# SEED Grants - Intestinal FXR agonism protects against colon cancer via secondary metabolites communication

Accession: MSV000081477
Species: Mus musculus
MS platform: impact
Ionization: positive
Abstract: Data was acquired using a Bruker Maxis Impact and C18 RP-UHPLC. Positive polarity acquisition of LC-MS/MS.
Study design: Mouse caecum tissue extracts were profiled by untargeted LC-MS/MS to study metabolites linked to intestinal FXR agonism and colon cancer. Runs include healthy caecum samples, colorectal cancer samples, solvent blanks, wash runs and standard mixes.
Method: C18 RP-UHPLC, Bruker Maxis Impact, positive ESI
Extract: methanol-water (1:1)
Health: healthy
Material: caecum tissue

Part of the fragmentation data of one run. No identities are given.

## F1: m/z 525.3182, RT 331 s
525.3168 [100] | 449.2543 [30] | 140.0675 [25] | 431.2446 [21] | 523.2875 [20] | 411.1987 [17] | 414.2407 [17] | 413.2372 [16] | 467.2667 [14] | 429.2111 [12] | 179.0743 [12] | 86.0969 [10] | 450.2696 [10] | 409.1821 [9] | 511.1922 [9] | 509.2246 [9] | 507.2850 [9] | 126.0628 [8] | 449.2170 [8] | 463.3137 [8] | 450.2426 [8] | 468.2690 [8] | 119.0499 [8] | 190.0603 [7] | 487.3532 [7] | 189.1243 [7] | 297.9819 [7] | 377.2134 [7]

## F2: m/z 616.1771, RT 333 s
616.1769 [100] | 557.1646 [47] | 558.1647 [11] | 614.1809 [8] | 555.1733 [3] | 559.1680 [3] | 498.1512 [3] | 543.1545 [1] | 556.1694 [1]

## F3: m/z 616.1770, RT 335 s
616.1762 [100] | 557.1629 [47] | 558.1652 [16] | 614.1818 [6] | 555.1659 [4] | 559.1661 [3] | 498.1489 [3] | 556.1722 [1] | 543.1450 [1]

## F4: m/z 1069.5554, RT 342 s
423.3598 [100] | 405.3531 [34] | 424.3621 [31] | 145.0529 [26] | 129.1039 [21] | 599.4034 [18] | 567.4048 [16] | 140.0731 [14] | 616.1808 [13] | 204.0937 [12] | 120.0826 [12] | 189.1620 [10] | 829.4586 [10] | 127.0391 [10] | 141.0165 [9] | 203.1823 [9] | 201.1623 [8] | 242.1525 [8] | 357.1802 [8] | 274.1238 [8] | 473.2603 [8] | 826.4550 [8] | 887.6851 [8] | 243.2029 [8] | 258.2324 [7] | 175.0583 [7] | 245.1899 [7] | 305.0848 [7]

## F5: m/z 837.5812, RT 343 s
837.5758 [100] | 284.1967 [48] | 185.1274 [41] | 653.4585 [37] | 480.3203 [19] | 397.2792 [19] | 298.2102 [17] | 554.3861 [15] | 654.4651 [14] | 227.1745 [13] | 296.1972 [13] | 441.3074 [12] | 706.4814 [11] | 593.3987 [10] | 328.2248 [10] | 413.3092 [10] | 253.1906 [10] | 494.3283 [9] | 268.1653 [9] | 285.1976 [9] | 367.2311 [9] | 86.0973 [8] | 239.1772 [7] | 213.1607 [7] | 310.2235 [7] | 381.2636 [7] | 129.1023 [7] | 398.2832 [7]

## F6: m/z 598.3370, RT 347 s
162.0552 [100] | 208.0588 [70] | 355.2630 [57] | 190.0491 [27] | 356.2663 [18] | 579.3127 [10] | 209.0618 [9] | 561.3102 [8] | 543.2779 [7] | 247.1692 [6] | 397.8372 [6] | 273.1795 [5] | 440.3264 [5] | 574.1495 [5] | 161.1270 [5] | 213.1608 [5] | 121.0857 [5] | 355.3120 [5] | 539.1487 [4] | 191.0706 [4] | 209.1460 [4] | 314.1649 [4] | 312.1386 [4] | 530.3040 [4] | 148.1223 [4] | 273.0522 [4] | 452.1517 [4] | 277.0186 [4]

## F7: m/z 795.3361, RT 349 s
409.1602 [100] | 410.1693 [18] | 129.1019 [17] | 84.0814 [14] | 130.1040 [14] | 411.1612 [10] | 437.1625 [10] | 722.2421 [10] | 483.3410 [9] | 470.2994 [8] | 602.0098 [8] | 337.1127 [8] | 120.0819 [7] | 760.7319 [7] | 748.6783 [7] | 476.5129 [7] | 383.2571 [7] | 559.2771 [7] | 710.1140 [7] | 695.2528 [7] | 329.1445 [7] | 199.1087 [6] | 617.3480 [6] | 779.1772 [6] | 468.8378 [6] | 718.4008 [6] | 598.2216 [6] | 670.0280 [6]

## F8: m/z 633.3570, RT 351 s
633.3532 [100] | 130.0877 [15] | 504.3125 [12] | 411.2511 [11] | 129.0781 [10] | 184.0729 [10] | 216.1862 [9] | 144.1003 [8] | 527.2742 [8] | 622.0260 [8] | 423.3635 [8] | 408.1971 [8] | 85.0300 [7] | 499.3648 [7] | 211.1466 [7] | 241.9664 [7] | 274.1130 [7] | 505.3110 [6] | 183.0607 [6] | 391.2091 [6] | 103.0606 [6] | 261.2143 [6] | 157.0999 [6] | 569.3062 [6] | 229.1616 [5] | 177.0898 [5] | 203.1764 [5] | 588.2774 [5]

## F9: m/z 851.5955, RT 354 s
851.5941 [100] | 298.2111 [67] | 185.1280 [37] | 554.3906 [29] | 494.3295 [24] | 667.4723 [23] | 310.2111 [22] | 227.1746 [21] | 411.2968 [21] | 441.3071 [19] | 381.2486 [14] | 157.1329 [14] | 299.2151 [13] | 780.5535 [12] | 328.2187 [11] | 86.0969 [11] | 199.1811 [10] | 383.3069 [10] | 720.4968 [10] | 423.2999 [8] | 469.2970 [8] | 282.2147 [8] | 245.1879 [8] | 396.2907 [8] | 607.4116 [7] | 526.3926 [7] | 442.3059 [7] | 555.3916 [6]

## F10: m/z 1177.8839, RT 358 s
357.2784 [100] | 358.2818 [24] | 375.2891 [17] | 785.5908 [13] | 786.5951 [6] | 339.2680 [6] | 376.2930 [4] | 359.2851 [3] | 767.5792 [3]

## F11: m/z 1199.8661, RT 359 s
415.2816 [100] | 416.2848 [25] | 433.2921 [24] | 807.5732 [20] | 808.5769 [10] | 434.2955 [6] | 417.2877 [3] | 809.5813 [3]

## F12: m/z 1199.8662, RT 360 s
415.2816 [100] | 433.2915 [25] | 416.2850 [24] | 807.5733 [13] | 434.2962 [7] | 808.5768 [6] | 417.2872 [4] | 413.2656 [3] | 809.5796 [2]

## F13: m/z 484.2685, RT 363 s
197.1184 [100] | 211.1345 [80] | 484.2715 [60] | 299.2587 [24] | 198.1219 [12] | 196.1109 [12] | 300.2596 [8] | 469.2451 [8] | 173.0215 [5] | 147.1163 [5] | 423.1876 [5] | 123.1188 [5] | 210.1249 [5] | 98.9810 [5] | 313.2549 [5] | 212.1309 [4] | 312.2509 [3] | 94.0601 [3] | 131.0866 [3] | 96.0903 [3] | 185.1219 [3] | 466.2816 [3] | 133.0998 [3] | 143.0171 [3] | 125.1357 [3] | 233.1650 [3] | 247.1730 [3] | 447.7969 [3]

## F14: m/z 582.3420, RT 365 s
146.0607 [100] | 192.0641 [77] | 355.2610 [54] | 174.0555 [29] | 356.2672 [11] | 147.0635 [6] | 193.0670 [6] | 246.1604 [5] | 175.0571 [5] | 215.1389 [4] | 159.1119 [4] | 337.2557 [3] | 109.0982 [3] | 459.5542 [3] | 227.1403 [3] | 147.1132 [3] | 443.0690 [3] | 169.0841 [3] | 536.8613 [3] | 563.2203 [3] | 412.0709 [3] | 203.1835 [3] | 529.2654 [3] | 171.1128 [3] | 360.9993 [3] | 463.0834 [3] | 580.3605 [3] | 468.8608 [3]

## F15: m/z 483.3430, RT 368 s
483.3431 [100] | 299.2559 [16] | 184.0741 [12] | 481.3226 [7] | 300.2672 [5] | 173.0226 [5] | 311.2591 [4] | 312.2552 [4] | 147.1138 [3] | 155.0099 [2] | 79.0573 [2] | 301.0646 [2] | 80.9763 [2] | 223.2070 [2] | 255.1739 [2] | 244.2250 [2] | 436.0959 [2] | 379.2345 [2] | 441.3355 [2] | 365.3357 [2] | 135.1162 [2] | 93.0695 [2] | 274.2486 [2] | 237.0301 [2] | 442.2291 [2] | 175.1446 [2] | 209.0764 [2] | 289.0191 [2]

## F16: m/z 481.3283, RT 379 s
481.3295 [100] | 184.0735 [17] | 338.2762 [14] | 337.2726 [13] | 175.1495 [11] | 132.0119 [10] | 191.1798 [8] | 116.0349 [8] | 174.1054 [7] | 463.3172 [7] | 297.1873 [7] | 167.0851 [6] | 125.0012 [6] | 168.0682 [6] | 107.0874 [6] | 95.0812 [6] | 322.2000 [6] | 479.3349 [6] | 443.2714 [5] | 161.1339 [5] | 201.1756 [5] | 222.8307 [5] | 295.0955 [5] | 233.0742 [5] | 358.1655 [5] | 188.9102 [5] | 428.8245 [5] | 222.0457 [5]

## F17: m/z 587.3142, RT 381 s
531.2470 [100] | 104.1077 [26] | 146.9816 [11] | 367.1971 [10] | 240.0991 [8] | 503.1852 [7] | 532.2587 [7] | 184.0749 [6] | 368.1946 [5] | 385.2720 [5] | 407.2599 [4] | 487.2252 [4] | 551.3379 [4] | 587.3160 [4] | 558.0064 [3] | 550.3384 [3] | 550.2508 [3] | 524.2676 [3] | 164.9921 [3] | 131.0846 [3] | 532.3008 [3] | 547.2876 [3] | 569.3436 [3] | 119.0887 [3] | 256.0011 [2] | 231.9843 [2] | 145.1027 [2] | 100.0006 [2]

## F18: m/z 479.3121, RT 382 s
479.3137 [100] | 337.2706 [8] | 306.2769 [4] | 149.0935 [4] | 177.1596 [4] | 184.0753 [4] | 97.0637 [3] | 148.0847 [2] | 245.2294 [2] | 338.3046 [2] | 258.1609 [2] | 238.1419 [2] | 276.2072 [2] | 476.3112 [2] | 179.1828 [2] | 110.0690 [2] | 348.9933 [2] | 163.1374 [2] | 229.8426 [2] | 283.8423 [2] | 321.8977 [2] | 476.9939 [2] | 179.1386 [2] | 217.1613 [2] | 167.1084 [2] | 217.0077 [2] | 205.0624 [2] | 269.2389 [2]

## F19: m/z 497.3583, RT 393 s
184.0732 [100] | 497.3617 [56] | 313.2705 [16] | 155.0143 [13] | 478.3330 [13] | 185.0729 [11] | 175.1479 [9] | 149.0208 [8] | 377.1663 [8] | 425.3410 [6] | 149.0962 [6] | 179.0665 [6] | 173.0266 [6] | 393.3123 [6] | 109.0947 [6] | 143.0888 [6] | 125.0009 [6] | 314.2912 [6] | 365.0276 [6] | 312.0612 [5] | 492.2626 [5] | 407.2023 [5] | 495.3234 [5] | 345.1943 [5] | 259.1088 [5] | 419.8585 [5] | 479.4998 [5] | 323.2272 [5]

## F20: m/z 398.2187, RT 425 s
189.0056 [100] | 185.0101 [65] | 355.1923 [63] | 203.0200 [55] | 174.9904 [52] | 339.2195 [48] | 357.2267 [45] | 157.0158 [39] | 353.1733 [39] | 170.9932 [36] | 337.1791 [32] | 130.9999 [31] | 142.9980 [30] | 356.1915 [26] | 161.0098 [25] | 191.0020 [25] | 335.1631 [25] | 167.0367 [24] | 158.9949 [24] | 187.0227 [23] | 181.0525 [23] | 333.1527 [22] | 171.0300 [20] | 188.0093 [20] | 217.0455 [18] | 156.9809 [18] | 145.0153 [18] | 169.0191 [18]

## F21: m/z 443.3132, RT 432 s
443.3117 [100] | 229.1986 [11] | 133.1045 [11] | 189.1648 [10] | 173.1322 [10] | 203.1890 [10] | 119.0861 [9] | 201.1651 [9] | 175.1486 [8] | 215.1834 [8] | 161.1294 [7] | 253.1918 [7] | 147.1184 [6] | 187.1486 [6] | 163.1481 [6] | 271.2004 [6] | 423.3596 [6] | 219.1776 [6] | 149.0985 [6] | 191.1756 [5] | 135.1126 [5] | 145.0983 [5] | 164.1539 [5] | 159.1191 [5] | 255.2118 [5] | 276.1643 [5] | 426.3562 [5] | 155.0962 [5]

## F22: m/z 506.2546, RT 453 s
105.0703 [100] | 249.1122 [32] | 119.0509 [21] | 121.0660 [12] | 111.0437 [8] | 106.0732 [7] | 185.0932 [6] | 250.1153 [5] | 79.0573 [3] | 105.0991 [3] | 103.0520 [3] | 173.0969 [2] | 489.2301 [2] | 143.0838 [2] | 91.0560 [2]

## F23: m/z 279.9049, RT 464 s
222.1149 [100] | 252.1239 [50] | 207.0911 [41] | 214.0995 [38] | 215.1075 [35] | 231.1198 [23] | 229.1221 [22] | 208.0980 [17] | 196.1001 [16] | 224.9013 [15] | 253.8892 [14] | 228.1004 [12] | 221.1040 [12] | 208.8844 [10] | 202.8682 [10] | 206.8704 [9] | 220.0990 [9] | 192.8717 [8] | 186.0755 [8] | 229.8988 [8] | 212.8839 [8] | 216.1124 [7] | 213.0905 [7] | 158.9693 [7] | 200.8661 [7] | 204.8680 [7] | 228.9120 [7] | 186.8659 [7]

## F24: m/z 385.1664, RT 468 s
140.9849 [100] | 209.0108 [82] | 167.0011 [75] | 174.9924 [69] | 189.0087 [42] | 187.0038 [36] | 191.0004 [35] | 213.0205 [35] | 170.9940 [32] | 149.0122 [30] | 142.9794 [29] | 178.9997 [28] | 185.0105 [27] | 223.0240 [26] | 168.9954 [26] | 153.9916 [25] | 164.9949 [24] | 197.0098 [24] | 163.0050 [23] | 170.9743 [22] | 177.0223 [21] | 192.0030 [21] | 184.9879 [20] | 205.0201 [20] | 219.0306 [20] | 199.0060 [19] | 227.0172 [19] | 176.9870 [19]

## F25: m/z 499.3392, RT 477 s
499.3366 [100] | 484.3058 [25] | 372.2186 [19] | 485.3089 [12] | 280.9227 [8] | 155.0125 [7] | 419.3408 [7] | 184.8933 [7] | 185.0079 [6] | 148.0525 [6] | 98.9864 [6] | 307.2596 [6] | 382.9535 [6] | 407.8043 [6] | 124.0457 [6] | 348.9952 [6] | 371.7860 [6] | 184.0801 [5] | 358.7843 [5] | 254.9304 [5] | 384.1563 [5] | 317.7870 [5] | 285.2764 [5] | 201.0316 [5] | 283.1762 [5] | 366.1401 [5]

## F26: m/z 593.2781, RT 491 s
593.2750 [100] | 533.2570 [22] | 534.2499 [9] | 460.2335 [6] | 461.2315 [5] | 591.3626 [3] | 565.2775 [3] | 564.2358 [2] | 278.8313 [2] | 388.9407 [2] | 566.2972 [2] | 345.0520 [2] | 390.6857 [2] | 446.2366 [2] | 280.2057 [2] | 294.2115 [2] | 535.2458 [2] | 503.8000 [2] | 519.2568 [2] | 335.1194 [2] | 578.2593 [2] | 433.2407 [2] | 493.3057 [2] | 418.6903 [2] | 199.0251 [2] | 153.0262 [2] | 251.9147 [2] | 304.0477 [2]

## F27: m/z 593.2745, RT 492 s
593.2762 [100] | 533.2516 [30] | 534.2612 [10] | 148.0635 [8] | 460.2324 [5] | 461.2375 [4] | 591.4550 [4] | 107.0866 [4] | 442.8004 [4] | 577.1322 [4] | 329.9652 [3] | 591.2626 [3] | 505.2844 [3] | 492.7238 [3] | 553.3558 [3] | 344.1690 [3] | 159.0967 [3] | 133.9689 [3] | 148.9739 [3] | 275.0923 [3] | 364.0366 [3] | 382.7448 [3] | 395.7061 [3]

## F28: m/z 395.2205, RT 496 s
174.9906 [100] | 189.0043 [73] | 176.9854 [40] | 170.9951 [32] | 177.0034 [30] | 173.0117 [29] | 199.0285 [27] | 191.0006 [26] | 157.0148 [25] | 148.9661 [19] | 161.0107 [18] | 213.0413 [17] | 205.0142 [16] | 158.9959 [16] | 367.2008 [16] | 116.9864 [16] | 203.0176 [16] | 167.0330 [15] | 181.0529 [14] | 185.0095 [14] | 163.0252 [13] | 172.9923 [12] | 131.0007 [12] | 134.9973 [12] | 347.1876 [12] | 309.1418 [11] | 158.0096 [11] | 327.1604 [11]

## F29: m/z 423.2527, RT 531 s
174.9912 [100] | 189.0055 [61] | 170.9955 [48] | 177.0052 [35] | 116.9714 [31] | 173.0108 [28] | 191.0254 [28] | 187.0053 [26] | 158.9968 [23] | 359.2090 [21] | 203.0212 [21] | 147.0151 [20] | 199.0251 [20] | 185.0078 [19] | 130.9980 [19] | 379.2241 [19] | 395.2353 [18] | 169.0322 [18] | 187.0223 [17] | 217.0345 [16] | 205.0218 [16] | 167.0417 [15] | 145.0192 [15] | 118.9670 [15] | 134.9919 [15] | 144.9970 [15] | 190.0112 [15] | 195.0737 [14]

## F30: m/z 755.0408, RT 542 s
737.5099 [100] | 389.2526 [91] | 390.2591 [91] | 679.4592 [88] | 387.2383 [88] | 621.4091 [84] | 233.1674 [75] | 505.3417 [75] | 117.0882 [74] | 486.3149 [69] | 313.2093 [66] | 202.9655 [62] | 583.3859 [61] | 640.4302 [61] | 337.2020 [60] | 563.3794 [59] | 547.3495 [59] | 371.2412 [58] | 175.1395 [57] | 309.2254 [57] | 460.1771 [56] | 738.4999 [56] | 622.4292 [55] | 115.0752 [54] | 752.7681 [53] | 440.9914 [52] | 310.1774 [50] | 176.9818 [49]

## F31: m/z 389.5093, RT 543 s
149.0231 [100] | 121.0337 [20] | 133.9740 [15] | 167.0328 [12] | 115.9618 [11] | 150.0267 [10] | 117.9630 [7] | 185.9512 [7] | 118.9599 [7] | 184.8997 [6] | 139.0096 [6] | 251.9856 [6] | 188.1569 [6] | 246.9148 [6] | 253.0051 [6] | 219.8860 [6] | 377.9644 [6] | 188.9541 [6] | 351.9733 [6] | 143.0842 [5] | 238.0769 [5] | 371.1519 [5]

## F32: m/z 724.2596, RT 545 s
683.2317 [100] | 684.2397 [32] | 685.2314 [30] | 686.2372 [9] | 117.0926 [7] | 233.1718 [6] | 175.1334 [4] | 157.1257 [4] | 115.0755 [4] | 505.3328 [4] | 667.1986 [4] | 108.0880 [3] | 487.3204 [3] | 291.2132 [3] | 627.1765 [3] | 409.2708 [2] | 621.4133 [2] | 371.2469 [2] | 389.2533 [2] | 669.1835 [2] | 683.3414 [2]

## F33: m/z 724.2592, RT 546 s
683.2322 [100] | 684.2314 [32] | 685.2330 [29] | 233.1760 [20] | 117.0915 [16] | 175.1366 [14] | 291.2186 [10] | 686.2216 [10] | 108.0861 [9] | 115.0751 [8] | 621.4334 [8] | 667.1909 [7] | 415.1023 [7] | 701.2433 [7] | 157.1255 [7] | 545.3648 [6] | 447.2851 [6] | 264.1849 [6] | 389.2545 [5] | 362.1307 [5] | 97.0672 [5] | 454.6877 [5] | 676.3785 [4] | 505.3339 [4] | 483.3667 [4] | 719.4870 [4] | 329.2035 [4] | 376.0440 [4]

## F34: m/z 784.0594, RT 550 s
117.0904 [100] | 175.1319 [89] | 563.3760 [81] | 447.2937 [67] | 233.1744 [58] | 738.4981 [54] | 621.4153 [53] | 291.2158 [43] | 737.5142 [39] | 115.0824 [38] | 389.2509 [35] | 564.3833 [35] | 251.1880 [31] | 679.4706 [29] | 554.8721 [28] | 371.2406 [25] | 506.3372 [25] | 391.2491 [24] | 427.3018 [24] | 623.4444 [24] | 561.3651 [23] | 331.2085 [22] | 505.3352 [22] | 467.3201 [22] | 206.1414 [21] | 740.0258 [20] | 701.4307 [19] | 518.3362 [19]

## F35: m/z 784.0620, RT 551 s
621.4208 [100] | 447.2883 [100] | 175.1340 [94] | 389.2441 [78] | 117.0912 [75] | 331.2108 [71] | 737.4904 [61] | 233.1748 [53] | 679.4578 [53] | 115.0795 [52] | 429.2776 [50] | 563.3892 [48] | 505.3369 [45] | 309.0996 [36] | 487.8304 [36] | 371.2412 [32] | 547.8668 [30] | 137.1116 [30] | 738.5104 [29] | 558.6848 [29] | 448.3053 [28] | 503.3188 [28] | 89.0622 [27] | 432.2669 [27] | 215.1629 [26] | 545.3602 [25] | 291.2249 [25] | 756.3843 [25]

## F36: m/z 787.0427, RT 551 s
787.0411 [100] | 447.2904 [17] | 115.0766 [12] | 621.4340 [12] | 564.3775 [10] | 563.3730 [10] | 233.1729 [10] | 448.3051 [9] | 392.0013 [7] | 679.4684 [7] | 505.3356 [6] | 622.4325 [6] | 506.3496 [6] | 184.0733 [6] | 175.1319 [6] | 389.2451 [5] | 259.0992 [5] | 174.0726 [5] | 159.1363 [5] | 291.2243 [5] | 465.3358 [5] | 170.0712 [4] | 453.6545 [4] | 728.5093 [4] | 132.1000 [4] | 351.2333 [4] | 545.3564 [4] | 99.0822 [4]

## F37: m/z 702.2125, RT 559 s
355.0694 [100] | 299.0619 [71] | 359.0279 [61] | 223.0616 [57] | 356.0692 [42] | 360.0319 [35] | 371.0985 [30] | 429.0893 [29] | 357.0605 [25] | 285.0144 [19] | 281.0532 [19] | 297.0757 [18] | 372.0966 [17] | 373.0838 [17] | 341.0218 [16] | 266.9973 [16] | 300.0624 [16] | 303.0213 [14] | 225.0417 [14] | 239.0945 [13] | 304.0235 [13] | 167.0603 [12] | 445.1363 [11] | 361.0323 [11] | 430.0865 [11] | 301.0548 [11] | 226.0404 [10] | 286.0092 [9]

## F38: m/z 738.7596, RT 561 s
738.7553 [100] | 679.4524 [36] | 117.0903 [35] | 563.3813 [32] | 505.3338 [32] | 175.1345 [32] | 447.2922 [26] | 525.3434 [24] | 467.8087 [23] | 467.3091 [22] | 351.2277 [22] | 583.8912 [20] | 389.2538 [17] | 641.9385 [17] | 409.2713 [17] | 583.3925 [17] | 496.3343 [16] | 670.4545 [16] | 157.1187 [14] | 554.8704 [14] | 612.4081 [14] | 621.4164 [14] | 493.6558 [13] | 641.4365 [13] | 554.3732 [13] | 380.2431 [12] | 551.3601 [12] | 410.2687 [12]

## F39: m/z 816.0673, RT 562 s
816.0602 [100] | 117.0914 [28] | 447.2877 [20] | 505.3381 [20] | 737.5046 [19] | 679.4670 [14] | 563.3834 [13] | 621.4164 [13] | 389.2513 [11] | 284.8146 [11] | 506.3315 [11] | 564.3799 [10] | 175.1342 [10] | 775.5220 [9] | 796.5568 [8] | 255.1563 [8] | 313.1984 [8] | 622.4251 [8] | 215.1458 [8] | 795.5491 [7] | 233.1740 [7] | 554.8629 [6] | 390.2544 [6] | 177.1235 [6] | 331.2146 [6] | 534.2850 [6] | 487.3250 [6] | 738.5152 [6]

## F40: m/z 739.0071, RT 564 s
739.0025 [100] | 737.4988 [63] | 583.3973 [57] | 175.1331 [55] | 554.8770 [51] | 525.3464 [51] | 554.3730 [49] | 505.3383 [49] | 233.1748 [48] | 447.2927 [47] | 496.3269 [46] | 409.2657 [44] | 679.4622 [43] | 467.3108 [42] | 670.4573 [42] | 641.4283 [41] | 563.3785 [38] | 621.4149 [35] | 728.4904 [30] | 496.8327 [27] | 331.2078 [25] | 435.2862 [25] | 117.0895 [24] | 371.2380 [23] | 473.9850 [23] | 448.2936 [21] | 525.8577 [21] | 389.2520 [21]

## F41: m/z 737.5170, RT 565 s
505.3368 [100] | 612.4113 [90] | 117.0907 [84] | 679.4568 [80] | 496.3299 [79] | 447.2943 [75] | 621.4261 [68] | 737.5075 [67] | 438.2877 [66] | 409.2661 [65] | 467.3112 [63] | 563.3784 [60] | 525.3514 [58] | 583.4021 [57] | 389.2521 [53] | 583.9009 [51] | 175.1328 [50] | 512.6774 [43] | 380.2447 [42] | 115.0765 [42] | 641.4413 [41] | 670.9534 [41] | 670.4634 [41] | 429.2785 [40] | 554.3680 [40] | 233.1744 [39] | 680.4641 [39] | 371.2398 [37]

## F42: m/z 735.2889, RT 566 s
447.2922 [100] | 563.3787 [93] | 438.2862 [87] | 621.4274 [69] | 467.3038 [66] | 679.4594 [64] | 496.3288 [64] | 505.3317 [60] | 612.4152 [60] | 583.3936 [56] | 175.1348 [54] | 389.2520 [54] | 612.9128 [52] | 554.3754 [52] | 233.1767 [48] | 525.3506 [48] | 291.2160 [47] | 525.8549 [43] | 496.8309 [42] | 641.4327 [41] | 448.3013 [40] | 409.2657 [39] | 670.4559 [38] | 117.0924 [37] | 670.9600 [37] | 699.4789 [36] | 583.9000 [34] | 545.3654 [33]

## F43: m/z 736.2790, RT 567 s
233.1739 [100] | 679.4589 [97] | 505.3322 [97] | 447.2954 [92] | 467.3087 [87] | 438.2890 [79] | 621.4173 [77] | 583.3951 [75] | 117.0910 [74] | 175.1336 [74] | 563.3815 [69] | 496.3294 [66] | 389.2502 [66] | 525.3494 [60] | 186.1243 [48] | 496.8293 [47] | 699.9807 [43] | 583.8929 [43] | 454.9743 [42] | 670.4590 [42] | 612.9114 [41] | 115.0775 [40] | 554.3676 [40] | 371.2439 [38] | 525.8546 [37] | 622.4170 [37] | 291.2175 [37] | 487.3222 [35]

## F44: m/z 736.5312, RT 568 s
175.1329 [100] | 467.3075 [83] | 621.4207 [76] | 679.4602 [74] | 447.2930 [74] | 554.3693 [68] | 525.3557 [60] | 496.3286 [59] | 389.2516 [59] | 438.2895 [59] | 117.0899 [59] | 505.3320 [59] | 699.4760 [56] | 233.1752 [50] | 612.4136 [50] | 563.3770 [48] | 380.2459 [44] | 583.3962 [41] | 641.4401 [41] | 473.9803 [36] | 525.8532 [36] | 409.2692 [35] | 115.0770 [34] | 157.1223 [34] | 474.3142 [34] | 583.8984 [33] | 351.2261 [32] | 438.7886 [32]

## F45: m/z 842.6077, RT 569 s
447.2887 [100] | 679.4556 [86] | 621.4183 [81] | 389.2519 [76] | 563.3770 [74] | 505.3345 [69] | 117.0925 [68] | 795.5430 [66] | 157.1233 [66] | 175.1361 [65] | 737.5147 [60] | 796.5464 [51] | 233.1756 [45] | 801.0452 [43] | 115.0761 [36] | 505.8270 [35] | 390.2555 [34] | 313.1986 [33] | 800.5417 [32] | 680.4625 [31] | 661.4474 [30] | 284.8138 [30] | 186.1229 [29] | 448.3018 [29] | 506.3343 [29] | 418.2487 [27] | 234.1795 [26] | 603.4155 [26]

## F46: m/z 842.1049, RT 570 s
505.3367 [100] | 447.2961 [85] | 563.3817 [82] | 175.1359 [78] | 389.2500 [58] | 621.4245 [52] | 117.0923 [51] | 737.5026 [50] | 679.4589 [43] | 233.1777 [29] | 115.0759 [29] | 429.2875 [23] | 506.3560 [23] | 680.4554 [22] | 795.5591 [22] | 97.0665 [22] | 331.2011 [21] | 738.5014 [19] | 186.1252 [19] | 797.5558 [18] | 234.1815 [17] | 87.0448 [17] | 487.3326 [17] | 796.5684 [17] | 806.5258 [16] | 525.3615 [16] | 677.4361 [16] | 348.6632 [16]

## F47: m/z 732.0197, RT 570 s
117.0921 [100] | 679.4606 [93] | 233.1748 [75] | 447.2929 [75] | 175.1349 [73] | 157.1213 [70] | 563.3781 [58] | 505.3401 [58] | 525.3545 [48] | 621.4263 [45] | 389.2489 [44] | 496.3282 [44] | 438.2895 [43] | 115.0735 [43] | 467.3114 [39] | 291.2167 [36] | 612.4138 [33] | 554.3698 [31] | 583.3987 [30] | 680.4644 [29] | 231.1584 [28] | 313.2028 [28] | 699.9808 [28] | 409.2729 [26] | 438.7918 [25] | 670.4614 [25] | 554.8741 [24] | 641.4301 [23]

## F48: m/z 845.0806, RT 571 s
845.0818 [100] | 679.4613 [15] | 505.3335 [13] | 621.4168 [12] | 447.2966 [11] | 737.4875 [10] | 233.1740 [9] | 795.5366 [8] | 117.0920 [7] | 603.4139 [7] | 389.2522 [7] | 448.3026 [7] | 175.1335 [6] | 563.3739 [5] | 331.2084 [5] | 670.9598 [5] | 680.4519 [5] | 838.0834 [4] | 663.9368 [4] | 429.2804 [4] | 157.1251 [4] | 557.7058 [4] | 796.5432 [4] | 473.9771 [4] | 622.4236 [4] | 677.4454 [4] | 621.9100 [3] | 728.4973 [3]

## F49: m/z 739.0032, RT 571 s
739.0067 [100] | 737.5015 [42] | 505.3389 [37] | 554.3685 [34] | 612.4127 [33] | 233.1757 [32] | 447.2933 [32] | 438.2870 [29] | 679.4582 [28] | 563.3771 [27] | 389.2520 [26] | 467.8111 [26] | 467.3106 [25] | 175.1326 [24] | 699.4783 [24] | 641.4358 [24] | 525.3507 [23] | 621.4186 [23] | 117.0918 [22] | 583.3921 [22] | 641.9462 [21] | 186.1233 [19] | 496.3271 [19] | 380.2520 [19] | 351.2246 [18] | 622.4302 [18] | 670.4542 [16] | 583.8965 [16]

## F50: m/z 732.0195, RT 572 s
117.0916 [100] | 175.1353 [95] | 447.2929 [89] | 389.2507 [75] | 563.3793 [67] | 438.2887 [66] | 621.4200 [65] | 554.3762 [59] | 505.3340 [58] | 525.3519 [57] | 233.1758 [56] | 679.4634 [52] | 157.1249 [48] | 409.2668 [44] | 186.1227 [40] | 291.2190 [37] | 215.1483 [36] | 641.4363 [35] | 380.2468 [34] | 583.3876 [34] | 612.4139 [33] | 564.3741 [33] | 467.3104 [32] | 554.8700 [31] | 525.8569 [30] | 255.1552 [29] | 612.9195 [26] | 512.6744 [23]

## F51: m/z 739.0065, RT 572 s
739.0068 [100] | 447.2929 [55] | 467.3086 [52] | 737.5051 [49] | 175.1322 [47] | 438.2864 [46] | 554.3713 [44] | 621.4214 [41] | 409.2659 [40] | 233.1747 [39] | 583.3896 [39] | 525.3489 [35] | 612.4186 [35] | 563.3763 [35] | 389.2500 [34] | 117.0894 [32] | 699.9775 [29] | 496.8344 [28] | 505.3458 [27] | 679.4640 [27] | 496.3289 [26] | 525.8572 [25] | 438.7864 [25] | 641.4305 [23] | 699.4715 [23] | 435.2840 [22] | 380.2437 [22] | 728.4957 [22]
